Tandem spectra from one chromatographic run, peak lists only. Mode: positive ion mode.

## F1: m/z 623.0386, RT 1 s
    331.956	6
    351.959	5
    353.958	5
    393.971	15
    413.979	8
    415.973	9
    455.989	12
    475.993	13
    477.990	27
    540.007	75
    541.008	8
    558.017	26
    559.018	4
    623.032	100

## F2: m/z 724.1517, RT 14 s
    86.096	54
    103.123	100
    104.127	11

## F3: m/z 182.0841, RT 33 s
    55.935	7
    56.942	7
    65.039	6
    77.039	16
    91.055	100
    92.057	9
    95.050	36
    97.968	6
    105.045	12
    107.050	26
    113.964	5
    117.057	4
    118.068	5
    119.049	15
    123.047	4
    136.076	5

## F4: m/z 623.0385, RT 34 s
    289.945	4
    331.955	8
    351.962	6
    353.954	4
    393.973	17
    413.979	8
    415.974	11
    455.989	17
    457.986	6
    475.995	17
    477.989	29
    540.006	93
    541.010	7
    558.015	26
    623.032	100

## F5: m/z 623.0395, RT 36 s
    289.945	5
    331.954	8
    351.960	6
    353.958	4
    393.972	13
    413.977	9
    415.974	9
    455.988	14
    457.984	5
    475.996	17
    477.989	34
    478.987	4
    540.007	81
    541.008	11
    558.018	26
    559.021	5
    623.032	100

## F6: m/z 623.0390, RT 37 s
    289.944	4
    331.953	8
    351.961	6
    393.972	16
    395.966	4
    413.980	11
    415.973	11
    455.989	14
    457.981	5
    475.994	17
    477.989	35
    478.987	4
    540.007	85
    541.009	8
    558.017	28
    623.031	100

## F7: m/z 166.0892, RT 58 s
    77.039	47
    79.055	8
    91.055	20
    93.069	5
    95.050	7
    102.047	6
    103.054	100
    104.058	9
    105.045	25
    120.082	38

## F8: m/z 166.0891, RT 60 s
    77.039	48
    79.054	7
    91.055	31
    93.071	6
    95.049	11
    102.046	5
    103.055	100
    104.058	9
    105.045	21
    118.064	4
    120.082	33

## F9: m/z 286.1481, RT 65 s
    123.046	11
    145.066	13
    147.045	12
    153.071	24
    155.086	27
    157.065	20
    165.072	32
    173.060	14
    181.066	32
    183.083	18
    185.061	13
    193.065	12
    201.092	36
    209.061	20
    211.077	18
    227.071	19
    229.086	13
    286.145	100

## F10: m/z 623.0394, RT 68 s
    331.954	6
    351.963	5
    353.955	4
    393.972	16
    413.979	9
    415.973	10
    455.988	14
    457.981	5
    475.996	18
    477.989	29
    540.006	85
    541.008	9
    558.018	26
    623.031	100

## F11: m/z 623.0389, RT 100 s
    289.943	5
    331.954	10
    351.961	6
    393.973	16
    413.978	11
    415.973	9
    455.989	12
    457.986	4
    475.995	15
    477.990	31
    478.996	4
    540.006	82
    541.007	8
    558.017	29
    559.016	4
    623.032	100

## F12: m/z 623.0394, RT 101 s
    289.944	5
    331.956	6
    351.962	7
    393.972	16
    413.978	10
    415.974	10
    455.989	15
    457.985	6
    475.994	19
    477.991	31
    540.007	83
    541.007	9
    558.018	30
    559.024	4
    623.032	100

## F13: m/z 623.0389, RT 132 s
    331.955	8
    351.959	4
    353.954	3
    393.973	13
    413.978	6
    415.973	10
    455.988	12
    457.983	5
    475.994	14
    477.989	28
    540.006	77
    541.011	7
    558.016	24
    623.032	100

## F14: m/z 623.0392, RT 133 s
    289.944	5
    290.929	4
    331.955	6
    351.962	5
    373.966	4
    393.970	13
    413.978	10
    415.974	12
    455.989	17
    457.986	5
    475.995	16
    477.990	36
    478.987	5
    540.007	92
    541.009	9
    558.017	26
    559.022	4
    623.031	100

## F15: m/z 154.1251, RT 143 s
    65.039	38
    67.055	48
    77.040	66
    79.055	32
    80.050	25
    81.070	16
    91.055	100
    92.058	9
    93.069	26
    94.066	14
    95.051	15
    95.085	57
    103.055	9
    105.045	27
    110.097	16
    136.111	9
    137.097	14
    154.122	12

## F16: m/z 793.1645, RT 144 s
    154.123	11
    172.134	100
    173.137	12

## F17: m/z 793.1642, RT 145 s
    154.123	15
    172.134	100
    173.137	13

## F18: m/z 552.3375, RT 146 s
    154.124	7
    172.135	16
    210.084	12
    228.092	7
    246.103	17
    363.194	20
    364.188	5
    381.207	100
    382.209	16
    399.216	39
    400.219	10

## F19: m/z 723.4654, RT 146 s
    172.135	13
    194.112	11
    363.194	10
    381.207	93
    382.211	33
    383.218	4
    399.216	100
    400.222	21
    552.331	53
    553.337	16

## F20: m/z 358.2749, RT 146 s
    95.088	4
    119.085	7
    128.110	5
    136.112	5
    137.096	43
    154.123	75
    172.134	100
    173.140	7
    187.141	4

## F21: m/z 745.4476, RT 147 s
    172.136	15
    194.118	42
    195.129	5
    274.040	4
    365.245	10
    403.188	100
    404.190	19
    405.193	8
    407.180	6
    408.110	4
    421.198	15
    422.213	6
    574.312	34
    575.309	12
    576.305	5
    600.276	5

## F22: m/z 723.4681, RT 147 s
    172.136	16
    194.115	7
    381.207	100
    382.212	15
    399.218	81
    400.219	16
    401.220	4
    534.322	6
    552.330	15
    553.330	10
    591.284	6

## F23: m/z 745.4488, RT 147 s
    172.134	10
    194.116	74
    195.121	7
    365.238	7
    403.192	100
    404.193	25
    405.204	6
    421.195	6
    574.314	16
    580.367	5

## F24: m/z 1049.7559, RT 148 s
    194.117	15
    365.243	100
    366.246	27

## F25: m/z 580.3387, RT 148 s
    216.099	100
    217.104	10
    256.092	10
    408.186	4
    409.206	46
    410.211	16

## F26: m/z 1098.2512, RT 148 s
    194.116	7
    365.242	100
    366.245	15
    536.367	20
    537.376	8
    707.486	8
    708.496	6

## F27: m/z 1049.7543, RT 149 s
    194.116	19
    365.242	100
    366.246	21
    367.243	4

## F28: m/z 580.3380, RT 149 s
    136.062	8
    154.123	6
    172.134	10
    216.099	100
    217.103	14
    256.093	8
    409.208	67
    410.213	9
    411.206	6
    507.135	5

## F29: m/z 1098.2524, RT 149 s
    172.132	5
    365.242	100
    366.245	21
    536.373	21
    537.375	5
    707.490	16
    708.500	6

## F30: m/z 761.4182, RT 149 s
    194.116	69
    195.117	8
    345.142	6
    365.236	8
    366.238	5
    381.208	17
    399.218	11
    417.159	9
    418.158	10
    419.162	100
    420.161	22
    421.165	13
    436.161	6
    467.156	7
    552.338	10
    553.330	6
    590.278	6
    596.295	13

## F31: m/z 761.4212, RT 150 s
    172.134	12
    194.116	38
    216.101	9
    365.250	5
    381.211	11
    383.225	4
    389.124	5
    399.220	9
    417.173	10
    418.159	9
    419.162	100
    420.163	21
    421.159	12
    423.157	4
    467.167	7
    596.302	11
    602.314	4

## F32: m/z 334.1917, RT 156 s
    67.055	11
    95.085	20
    97.029	23
    109.028	9
    119.086	21
    137.097	18
    138.127	24
    154.125	40
    166.123	100
    167.129	14
    196.135	30
    206.159	10
    244.137	10
    250.146	9
    262.145	40
    280.155	14
    298.166	16
    316.177	44

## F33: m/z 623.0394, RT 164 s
    289.944	4
    331.952	7
    353.957	5
    393.972	12
    413.977	8
    415.975	11
    455.987	14
    457.985	6
    475.994	16
    477.989	29
    540.007	80
    541.009	10
    558.014	27
    559.021	4
    623.032	100

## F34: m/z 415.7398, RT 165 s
    70.065	12
    72.081	21
    86.097	19
    129.102	39
    157.098	17
    185.091	18
    185.165	100
    186.166	16
    213.162	42
    226.118	17
    244.130	22
    248.161	13
    256.128	12
    266.144	24
    284.126	22
    285.129	11
    371.158	14
    412.225	10

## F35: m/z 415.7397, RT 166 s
    72.081	39
    86.098	45
    129.103	57
    157.097	33
    185.094	19
    185.165	100
    186.167	18
    209.096	12
    213.160	40
    226.120	16
    244.130	29
    248.162	37
    256.128	14
    266.144	22
    284.126	35
    363.193	30
    371.158	26
    412.224	27

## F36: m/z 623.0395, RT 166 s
    289.943	6
    331.958	6
    351.964	4
    393.973	9
    413.977	7
    415.974	7
    455.986	11
    457.981	4
    475.995	15
    477.990	29
    540.007	77
    541.009	10
    558.018	23
    559.017	4
    623.034	100

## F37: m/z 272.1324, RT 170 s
    77.040	5
    79.055	5
    91.055	8
    107.050	100
    108.054	4
    110.073	4
    115.056	22
    123.045	10
    143.051	15
    144.053	5
    161.062	9
    166.080	6
    194.071	8
    237.095	5

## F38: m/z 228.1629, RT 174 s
    67.055	35
    72.044	9
    77.037	11
    86.061	6
    91.055	37
    92.060	6
    93.071	19
    95.049	7
    95.085	59
    105.049	7
    109.102	23
    119.087	19
    137.097	13
    164.145	7
    167.132	9
    192.142	16
    193.142	8
    210.150	100

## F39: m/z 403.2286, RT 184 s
    86.097	5
    127.051	4
    129.104	4
    130.064	4
    159.093	22
    167.074	16
    168.078	5
    170.061	9
    182.097	100
    183.099	18
    187.089	6
    226.121	19
    245.089	9
    271.187	5

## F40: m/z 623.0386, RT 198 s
    289.942	5
    331.955	8
    351.962	4
    393.972	16
    395.966	4
    413.979	9
    415.972	11
    455.987	14
    457.982	5
    475.996	15
    477.989	32
    478.989	5
    540.007	84
    541.010	8
    558.018	24
    623.031	100

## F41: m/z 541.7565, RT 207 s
    70.066	47
    86.096	27
    115.086	18
    132.102	32
    133.086	18
    166.062	20
    203.141	86
    212.107	92
    238.117	38
    283.137	21
    308.169	19
    351.203	30
    383.663	26
    397.211	48
    414.237	29
    440.688	21
    462.302	20
    538.225	100

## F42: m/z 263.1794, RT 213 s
    97.077	12
    165.081	5
    172.075	11
    175.065	13
    176.059	4
    188.068	7
    190.091	6
    191.082	22
    202.089	7
    203.093	4
    204.087	10
    205.099	18
    206.103	8
    219.114	81
    220.122	100
    221.129	12

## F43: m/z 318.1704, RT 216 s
    86.097	68
    119.083	35
    132.081	44
    134.101	39
    167.088	38
    188.070	100
    216.108	32
    248.152	61
    316.152	38

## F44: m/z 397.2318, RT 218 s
    84.082	9
    86.097	47
    120.081	32
    129.103	43
    173.130	100
    189.103	7
    201.127	8
    209.093	32
    226.119	25
    227.123	10
    229.158	8
    233.168	12
    244.131	22
    294.185	12
    304.167	8
    363.209	7
    373.176	8
    391.196	38

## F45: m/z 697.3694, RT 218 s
    211.101	3
    304.099	3
    548.032	4
    555.180	3
    697.361	100

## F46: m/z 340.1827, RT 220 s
    86.092	38
    136.073	65
    209.076	53
    238.064	44
    327.108	39
    338.171	76
    340.188	100

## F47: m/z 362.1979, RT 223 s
    84.080	22
    86.097	36
    120.082	21
    128.108	10
    129.103	67
    130.106	8
    132.100	8
    173.130	100
    174.133	11
    184.111	9
    201.126	8
    209.093	12
    226.117	20
    244.131	28
    279.172	13
    280.173	6
    294.183	6
    304.161	6

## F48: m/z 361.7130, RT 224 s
    70.029	5
    84.082	17
    86.097	45
    120.081	28
    126.092	5
    128.106	11
    129.103	100
    132.101	6
    139.088	5
    173.130	76
    184.109	12
    198.126	5
    201.122	5
    209.093	17
    226.120	24
    244.131	19

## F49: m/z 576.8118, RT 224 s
    118.089	17
    120.084	8
    141.104	15
    169.097	42
    189.123	11
    209.104	14
    231.121	7
    286.179	100
    287.179	22
    322.185	22
    323.193	13
    387.230	8
    425.217	12
    425.724	7
    434.221	8
    434.721	7
    528.242	10
    546.271	8

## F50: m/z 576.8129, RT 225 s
    70.066	15
    72.082	7
    120.081	15
    141.103	16
    169.099	40
    209.107	12
    270.144	6
    286.177	100
    287.178	8
    298.140	5
    299.145	5
    322.187	27
    387.235	5
    411.231	6
    417.210	5
    425.223	8
    528.243	8
    546.252	8

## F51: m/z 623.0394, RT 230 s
    331.956	4
    351.959	4
    393.972	14
    395.970	4
    413.977	8
    415.973	12
    455.989	15
    457.984	5
    475.992	18
    477.989	29
    540.006	78
    541.009	11
    558.017	24
    559.023	4
    623.032	100

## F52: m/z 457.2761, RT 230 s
    105.070	5
    119.046	5
    150.068	12
    164.081	5
    165.091	100
    166.095	8
    177.090	5
    247.142	7
    305.186	19
    306.186	5
    457.273	15

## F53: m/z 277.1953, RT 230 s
    91.054	16
    103.055	12
    105.070	10
    107.051	11
    117.071	22
    131.049	38
    137.060	100
    144.082	10
    145.065	21
    151.076	29
    172.081	17
    176.071	10
    186.131	10
    188.070	23
    219.114	23
    233.131	10
    234.134	20
    246.149	15

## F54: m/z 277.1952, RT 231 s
    91.055	21
    103.054	21
    117.072	17
    119.050	14
    122.037	19
    124.052	25
    131.049	33
    137.060	100
    145.063	13
    151.076	48
    163.076	29
    172.078	33
    188.072	42
    190.085	14
    202.086	20
    219.114	77
    233.129	48
    234.137	41

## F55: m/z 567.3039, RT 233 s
    101.070	7
    118.086	23
    120.081	12
    136.076	12
    183.114	7
    200.106	6
    228.136	5
    229.120	9
    235.094	5
    235.116	9
    237.125	100
    265.119	20
    277.193	5
    339.165	11
    412.194	5
    424.252	5
    481.234	5
    567.299	39

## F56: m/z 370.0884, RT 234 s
    106.065	8
    107.072	7
    135.056	92
    136.076	26
    152.017	5
    204.065	8
    205.072	10
    236.036	100
    237.040	11
    238.034	5
    254.094	5
    337.105	15
    370.083	10

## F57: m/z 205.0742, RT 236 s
    79.040	7
    79.054	13
    92.050	27
    93.057	5
    94.065	15
    95.068	7
    96.043	5
    105.044	8
    106.066	100
    107.073	98
    108.080	76
    109.085	7
    122.062	19
    134.047	10
    136.076	73
    137.081	7
    138.022	6
    166.019	19

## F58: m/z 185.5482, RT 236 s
    80.050	6
    106.066	19
    107.073	34
    108.081	15
    122.060	11
    134.048	16
    136.077	36
    137.017	28
    137.080	4
    138.024	7
    166.020	100
    167.022	6
    168.018	5

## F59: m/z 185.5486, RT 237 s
    80.050	6
    106.066	20
    107.073	35
    108.081	14
    122.060	5
    134.048	10
    136.076	43
    137.018	22
    138.023	6
    166.020	100
    167.024	7
    168.016	5

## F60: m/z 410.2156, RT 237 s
    86.097	6
    93.073	5
    104.054	28
    105.071	6
    120.081	100
    121.084	23
    130.064	14
    132.084	8
    180.077	5
    203.116	7
    206.100	45
    207.106	14
    232.102	7
    233.165	5
    251.122	54
    279.172	8

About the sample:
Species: Homo sapiens
Instrument: maXis
Study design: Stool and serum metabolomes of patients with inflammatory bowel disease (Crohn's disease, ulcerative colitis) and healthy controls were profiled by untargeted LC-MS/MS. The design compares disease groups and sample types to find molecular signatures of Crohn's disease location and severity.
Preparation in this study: Stool extracted overnight at 4 C in 70% methanol with sulfamethoxazole standard, diluted 1:4; Kinetex C18 UPLC, Bruker maxis qTOF, positive mode, data-dependent MS2.
Material: feces
Clinical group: Crohn's disease
Title: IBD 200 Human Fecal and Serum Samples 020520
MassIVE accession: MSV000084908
